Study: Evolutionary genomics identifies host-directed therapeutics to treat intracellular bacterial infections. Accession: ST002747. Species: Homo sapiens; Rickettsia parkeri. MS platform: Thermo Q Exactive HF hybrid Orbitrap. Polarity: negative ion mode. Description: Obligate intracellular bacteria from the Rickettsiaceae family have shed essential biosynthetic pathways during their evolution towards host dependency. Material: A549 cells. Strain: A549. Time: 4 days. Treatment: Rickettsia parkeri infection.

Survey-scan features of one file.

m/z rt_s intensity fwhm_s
736.4929 219 2.0e5 2
738.5092 219 7.4e5 4
933.4915 219 5.6e5 3
630.3711 219 2.2e5 4
947.5068 219 1.8e6 4
774.2765 219 6.4e5 3
950.4788 219 4.0e5 3
923.4626 219 2.7e5 2
389.3057 219 2.5e5 2
500.3783 220 1.8e6 3
608.3939 220 8.8e5 4
1123.6747 220 7.2e5 3
352.2129 220 3.4e5 4
1029.5090 220 3.1e5 4
1015.4950 220 2.2e5 4
714.4728 220 2.1e5 5
338.1974 220 2.1e5 4
434.3383 220 2.0e5 15
419.3194 220 6.0e5 56
790.5251 220 2.1e5 7
634.4097 220 2.0e5 5
271.2278 220 1.9e5 13
598.4809 221 2.5e5 3
233.1543 221 2.2e5 32
917.5406 221 2.0e5 9
873.4910 221 8.1e5 5
297.2797 221 6.7e5 5
552.1842 222 1.0e6 2
772.5145 222 4.3e5 3
664.4565 222 4.3e5 3
1352.7688 222 4.3e5 4
876.4650 222 2.9e5 5
853.5019 222 2.3e5 3
650.4414 222 2.3e5 3
955.4941 222 2.1e5 5
741.4722 222 1.1e6 7
903.5616 223 1.5e6 3
689.2173 223 2.7e5 3
802.3091 223 1.9e5 2
792.5381 223 3.4e5 7
673.2224 223 3.2e5 2
788.5092 223 2.8e5 4
1149.6907 224 7.2e5 4
446.3486 224 2.5e5 7
472.2404 224 2.1e5 6
690.4730 224 4.8e5 3
676.4571 225 3.0e5 2
423.3270 225 5.7e5 3
638.4411 225 2.6e5 3
424.3795 225 2.4e5 4
506.3611 225 6.5e5 3
373.3113 225 2.5e5 3
799.4758 225 2.2e5 4
806.5921 226 3.1e5 4
818.5929 226 2.8e5 5
923.5080 226 2.5e5 5
664.4570 227 1.2e6 4
650.4411 227 7.4e5 4
401.3273 227 3.2e5 3
411.3269 227 2.6e5 3
826.5247 227 3.0e5 4
902.4804 227 2.5e5 4
981.5103 227 2.3e5 4
507.3808 227 2.2e5 3
615.4028 227 2.1e5 9
297.2797 228 1.3e6 3
829.4902 228 7.9e5 6
729.2850 228 5.0e5 3
1026.1993 228 4.7e5 3
301.7881 228 4.6e5 3
885.4922 228 3.3e5 3
726.3101 228 2.6e5 3
819.5974 228 2.0e5 4
899.5061 228 1.4e6 5
536.3724 229 1.8e6 3
779.4719 229 1.2e6 3
409.3685 229 2.5e5 13
588.4039 229 2.4e5 3
618.2712 229 6.2e5 3
325.3111 229 2.8e5 7
764.5238 229 2.6e5 4
879.5043 229 2.6e5 7
1340.7697 230 2.1e5 2
705.5198 230 9.1e5 3
745.2799 230 4.0e5 4
825.4906 230 2.9e5 7
449.2495 230 2.0e5 4
583.3772 231 1.1e6 3
771.2950 231 7.0e5 3
690.4722 231 6.9e5 3
708.2997 231 5.4e5 3
691.5042 231 5.3e5 3
590.4067 231 5.3e5 3
676.4564 231 4.6e5 3
830.4928 231 2.9e5 6
780.5204 231 2.5e5 3
746.4975 231 2.3e5 10
593.4064 231 1.7e6 3
610.3965 231 1.3e6 3
323.2953 231 5.9e5 4
